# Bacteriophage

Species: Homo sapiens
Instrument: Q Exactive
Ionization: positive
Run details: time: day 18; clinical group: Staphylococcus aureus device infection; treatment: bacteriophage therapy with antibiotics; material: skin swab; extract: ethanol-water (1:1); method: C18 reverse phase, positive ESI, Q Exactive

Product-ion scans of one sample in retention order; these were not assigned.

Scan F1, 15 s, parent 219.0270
84.9599 -> I=79 | 98.9754 -> I=88 | 116.9859 -> I=69 | 129.0033 -> I=47 | 134.9967 -> I=52 | 146.9964 -> I=32 | 147.0139 -> I=100 | 159.0506 -> I=34 | 190.9890 -> I=78 | 200.9731 -> I=61

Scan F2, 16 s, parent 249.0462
129.0033 -> I=54 | 143.0190 -> I=39 | 147.0139 -> I=100 | 155.0190 -> I=38 | 159.0140 -> I=28 | 161.0296 -> I=25 | 173.0296 -> I=39 | 177.0245 -> I=20 | 189.0245 -> I=50 | 249.0457 -> I=57

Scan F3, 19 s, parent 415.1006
172.9523 -> I=16 | 193.0023 -> I=15 | 196.9526 -> I=37 | 214.9633 -> I=100 | 226.9635 -> I=19 | 232.9739 -> I=14 | 244.9738 -> I=32 | 295.0345 -> I=14 | 316.9951 -> I=57 | 335.0024 -> I=20

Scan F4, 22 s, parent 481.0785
180.9754 -> I=10 | 185.0300 -> I=7 | 198.9858 -> I=73 | 216.9975 -> I=15 | 228.9977 -> I=17 | 240.9969 -> I=18 | 259.0007 -> I=12 | 282.9976 -> I=8 | 301.0111 -> I=100 | 319.0194 -> I=37

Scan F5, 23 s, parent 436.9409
194.9240 -> I=7 | 203.0529 -> I=100 | 219.0178 -> I=6 | 236.9348 -> I=20 | 266.9439 -> I=8 | 274.8961 -> I=14 | 292.9009 -> I=7 | 310.9043 -> I=7 | 316.9877 -> I=8 | 334.9968 -> I=8

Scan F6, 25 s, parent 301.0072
155.0193 -> I=6 | 173.0295 -> I=11 | 180.9747 -> I=7 | 198.9863 -> I=100 | 216.9968 -> I=29 | 221.0512 -> I=8 | 228.9978 -> I=17 | 240.9932 -> I=7 | 258.9970 -> I=11 | 301.0086 -> I=35

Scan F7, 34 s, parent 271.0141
128.1074 -> I=8 | 131.0018 -> I=7 | 133.0172 -> I=13 | 151.0281 -> I=7 | 154.9421 -> I=7 | 170.0577 -> I=12 | 172.9524 -> I=14 | 189.0432 -> I=18 | 191.0591 -> I=100 | 209.0699 -> I=28

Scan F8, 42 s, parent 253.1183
89.0600 -> I=14 | 97.0648 -> I=11 | 103.0389 -> I=21 | 120.0810 -> I=13 | 121.0394 -> I=14 | 139.0504 -> I=51 | 166.0863 -> I=19 | 172.9534 -> I=16 | 235.1082 -> I=30 | 253.1204 -> I=100

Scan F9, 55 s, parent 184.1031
56.9653 -> I=10 | 87.0441 -> I=9 | 98.0601 -> I=12 | 100.9519 -> I=7 | 122.0473 -> I=7 | 124.0841 -> I=6 | 138.0913 -> I=8 | 161.0127 -> I=16 | 166.0857 -> I=15 | 184.1028 -> I=100

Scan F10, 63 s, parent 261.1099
81.0761 -> I=8 | 86.0967 -> I=30 | 116.9861 -> I=10 | 132.1017 -> I=13 | 215.0589 -> I=15 | 233.0708 -> I=11 | 261.1094 -> I=100

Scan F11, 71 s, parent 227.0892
85.0650 -> I=7 | 100.1125 -> I=7 | 151.0756 -> I=7 | 155.0702 -> I=8 | 167.0709 -> I=15 | 167.1066 -> I=5 | 181.0853 -> I=5 | 203.9374 -> I=6 | 209.0815 -> I=13 | 227.0908 -> I=100

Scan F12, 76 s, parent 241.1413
56.9654 -> I=5 | 60.0576 -> I=4 | 223.0946 -> I=16 | 241.1416 -> I=100

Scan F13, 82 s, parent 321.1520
207.0537 -> I=7 | 277.0969 -> I=6 | 303.1422 -> I=100

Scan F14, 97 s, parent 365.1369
63.9324 -> I=5 | 250.2793 -> I=7 | 347.1698 -> I=13 | 365.1363 -> I=100

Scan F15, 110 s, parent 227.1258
50.9722 -> I=1 | 90.9766 -> I=3 | 125.0597 -> I=2 | 167.0706 -> I=11 | 167.1065 -> I=3 | 209.0803 -> I=3 | 227.1257 -> I=100

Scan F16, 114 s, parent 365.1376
70.1038 -> I=6 | 84.0536 -> I=6 | 94.8564 -> I=6 | 104.0142 -> I=6 | 111.1274 -> I=7 | 160.1873 -> I=6 | 347.1683 -> I=86 | 365.1356 -> I=100

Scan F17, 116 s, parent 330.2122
62.9239 -> I=7 | 87.0443 -> I=100 | 91.0105 -> I=6 | 141.8962 -> I=7 | 175.0976 -> I=32 | 263.1496 -> I=10 | 282.9759 -> I=8 | 294.2495 -> I=8

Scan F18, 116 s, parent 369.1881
75.0540 -> I=5 | 100.0745 -> I=4 | 317.9381 -> I=5 | 369.1895 -> I=100

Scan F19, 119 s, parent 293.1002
97.9509 -> I=5 | 204.0784 -> I=6 | 206.0576 -> I=11 | 219.0665 -> I=6 | 221.0808 -> I=13 | 233.0804 -> I=6 | 251.0920 -> I=5 | 262.0830 -> I=5 | 275.0905 -> I=9 | 293.1004 -> I=100

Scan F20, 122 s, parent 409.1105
64.0879 -> I=6 | 93.8644 -> I=7 | 158.0856 -> I=8 | 185.0424 -> I=11 | 196.9448 -> I=10 | 230.1680 -> I=7 | 409.1106 -> I=100

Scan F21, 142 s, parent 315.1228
196.0891 -> I=24 | 209.0963 -> I=24 | 211.1126 -> I=20 | 224.0841 -> I=16 | 227.1072 -> I=16 | 237.0912 -> I=16 | 239.1070 -> I=69 | 255.1013 -> I=33 | 283.0969 -> I=100 | 315.1209 -> I=69

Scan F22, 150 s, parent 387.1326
213.0436 -> I=24 | 231.0546 -> I=100 | 249.0651 -> I=36 | 387.1329 -> I=25

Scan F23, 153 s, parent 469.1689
60.0753 -> I=3 | 162.0291 -> I=6 | 169.0468 -> I=5 | 183.1846 -> I=4 | 187.0516 -> I=4 | 191.0821 -> I=6 | 325.0892 -> I=9 | 372.2048 -> I=4 | 469.1698 -> I=100

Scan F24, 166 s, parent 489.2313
181.0498 -> I=12 | 351.9417 -> I=6 | 443.8723 -> I=6 | 489.2301 -> I=100

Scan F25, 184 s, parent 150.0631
105.0334 -> I=19 | 106.0367 -> I=66 | 150.0629 -> I=100

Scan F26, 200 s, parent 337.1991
95.0857 -> I=2 | 99.0441 -> I=2 | 109.0647 -> I=2 | 123.0806 -> I=2 | 135.0800 -> I=3 | 149.0601 -> I=2 | 153.0904 -> I=2 | 319.1529 -> I=3 | 319.1902 -> I=3 | 337.1984 -> I=100

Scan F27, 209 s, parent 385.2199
81.0700 -> I=7 | 95.0854 -> I=12 | 113.0602 -> I=7 | 123.0422 -> I=7 | 125.0959 -> I=12 | 191.1064 -> I=8 | 247.0865 -> I=8 | 326.0515 -> I=6 | 367.2104 -> I=9 | 385.2207 -> I=100

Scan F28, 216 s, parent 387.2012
69.0703 -> I=49 | 83.0858 -> I=82 | 97.0648 -> I=23 | 97.1013 -> I=53 | 111.0806 -> I=36 | 125.0962 -> I=56 | 143.0703 -> I=100 | 175.0965 -> I=41 | 189.1120 -> I=47 | 387.2052 -> I=51

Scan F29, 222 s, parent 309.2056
99.0441 -> I=21 | 109.0652 -> I=15 | 125.0963 -> I=14 | 127.1118 -> I=22 | 163.1121 -> I=12 | 205.1225 -> I=44 | 223.1329 -> I=35 | 273.1839 -> I=15 | 291.1952 -> I=42 | 309.2042 -> I=100

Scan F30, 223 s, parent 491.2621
81.0702 -> I=6 | 89.0599 -> I=11 | 107.0855 -> I=8 | 214.2630 -> I=6 | 251.1266 -> I=8 | 335.1841 -> I=19 | 350.6732 -> I=7 | 436.9273 -> I=8 | 491.2589 -> I=100

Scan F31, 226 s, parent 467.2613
89.0599 -> I=13 | 123.0418 -> I=30 | 139.0504 -> I=10 | 233.1146 -> I=11 | 251.1259 -> I=100 | 265.1406 -> I=9 | 291.1555 -> I=12 | 293.1377 -> I=9 | 309.1687 -> I=11 | 467.2656 -> I=60

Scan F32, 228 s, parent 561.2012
89.0600 -> I=7 | 179.0004 -> I=7 | 197.0121 -> I=59 | 215.0229 -> I=28 | 237.0438 -> I=6 | 277.0752 -> I=6 | 295.0855 -> I=52 | 313.0959 -> I=10 | 323.0804 -> I=100 | 341.0909 -> I=17

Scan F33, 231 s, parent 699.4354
229.0749 -> I=12 | 247.0849 -> I=5 | 269.1062 -> I=14 | 333.1740 -> I=7 | 351.1844 -> I=13 | 369.1951 -> I=100 | 387.2058 -> I=36

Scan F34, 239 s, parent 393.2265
83.0492 -> I=14 | 121.1015 -> I=14 | 123.0803 -> I=15 | 125.0961 -> I=15 | 127.1118 -> I=17 | 135.0806 -> I=13 | 259.1333 -> I=100 | 277.1439 -> I=16 | 317.1756 -> I=17 | 393.2238 -> I=84

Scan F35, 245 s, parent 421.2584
81.0705 -> I=5 | 95.0492 -> I=6 | 95.0859 -> I=7 | 123.0419 -> I=19 | 125.0961 -> I=6 | 181.1219 -> I=5 | 261.1460 -> I=8 | 347.1830 -> I=6 | 403.2841 -> I=10 | 421.2530 -> I=100

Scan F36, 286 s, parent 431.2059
59.0497 -> I=9 | 105.0335 -> I=34 | 145.0649 -> I=41 | 149.0599 -> I=86 | 185.0001 -> I=55 | 189.0910 -> I=13 | 221.1177 -> I=40 | 239.1281 -> I=26 | 265.1437 -> I=100 | 343.1559 -> I=20

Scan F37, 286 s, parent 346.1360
56.9653 -> I=15 | 136.9213 -> I=6 | 154.9323 -> I=24 | 172.9429 -> I=95 | 190.9534 -> I=100 | 208.9642 -> I=5 | 323.1205 -> I=17 | 341.1310 -> I=65

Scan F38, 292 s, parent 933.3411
149.0599 -> I=70 | 197.0120 -> I=53 | 215.0230 -> I=23 | 267.0543 -> I=50 | 285.0644 -> I=18 | 327.0541 -> I=27 | 371.0808 -> I=52 | 451.0375 -> I=54 | 469.0478 -> I=36 | 619.2262 -> I=100

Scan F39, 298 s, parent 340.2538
57.0703 -> I=4 | 81.0699 -> I=4 | 95.0853 -> I=3 | 105.0332 -> I=2 | 121.1009 -> I=2 | 149.0597 -> I=2 | 280.2651 -> I=3 | 283.2451 -> I=2 | 298.2746 -> I=3 | 340.2537 -> I=100

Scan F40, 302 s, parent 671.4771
89.0599 -> I=5 | 95.0856 -> I=4 | 337.2066 -> I=10 | 355.2161 -> I=81 | 357.1476 -> I=11 | 373.2267 -> I=100 | 391.2358 -> I=11 | 671.4774 -> I=13

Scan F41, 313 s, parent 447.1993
365.1444 -> I=6 | 383.1564 -> I=7 | 401.1677 -> I=63 | 419.1779 -> I=100 | 437.1888 -> I=17 | 442.1918 -> I=6

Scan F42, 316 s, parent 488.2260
365.1467 -> I=6 | 383.1558 -> I=7 | 401.1671 -> I=59 | 419.1780 -> I=100 | 424.1833 -> I=5 | 437.1894 -> I=14 | 442.1941 -> I=12

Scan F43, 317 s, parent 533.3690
51.0710 -> I=5 | 82.0558 -> I=7 | 89.0599 -> I=10 | 92.0078 -> I=6 | 105.0335 -> I=43 | 163.0752 -> I=22 | 323.1388 -> I=8 | 362.1259 -> I=19 | 533.3693 -> I=100

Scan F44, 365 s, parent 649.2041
59.0499 -> I=8 | 61.0683 -> I=7 | 88.9468 -> I=6 | 105.0337 -> I=33 | 149.0599 -> I=100 | 185.8880 -> I=6 | 222.8350 -> I=7 | 263.1326 -> I=7 | 424.1525 -> I=8 | 649.2053 -> I=21

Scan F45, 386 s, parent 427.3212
69.0703 -> I=13 | 81.0701 -> I=13 | 95.0856 -> I=19 | 107.0856 -> I=15 | 109.1014 -> I=13 | 243.1744 -> I=15 | 339.2689 -> I=17 | 340.2765 -> I=39 | 381.3154 -> I=100 | 409.3542 -> I=19

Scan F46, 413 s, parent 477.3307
57.0702 -> I=10 | 81.0702 -> I=8 | 89.0600 -> I=6 | 97.1016 -> I=6 | 243.8041 -> I=6 | 282.3379 -> I=6 | 347.2372 -> I=10 | 407.8763 -> I=6 | 473.3218 -> I=6 | 477.3354 -> I=100

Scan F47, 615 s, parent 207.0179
115.9642 -> I=100 | 116.9720 -> I=5 | 133.9748 -> I=41 | 156.9909 -> I=7 | 165.9912 -> I=8 | 184.0018 -> I=15
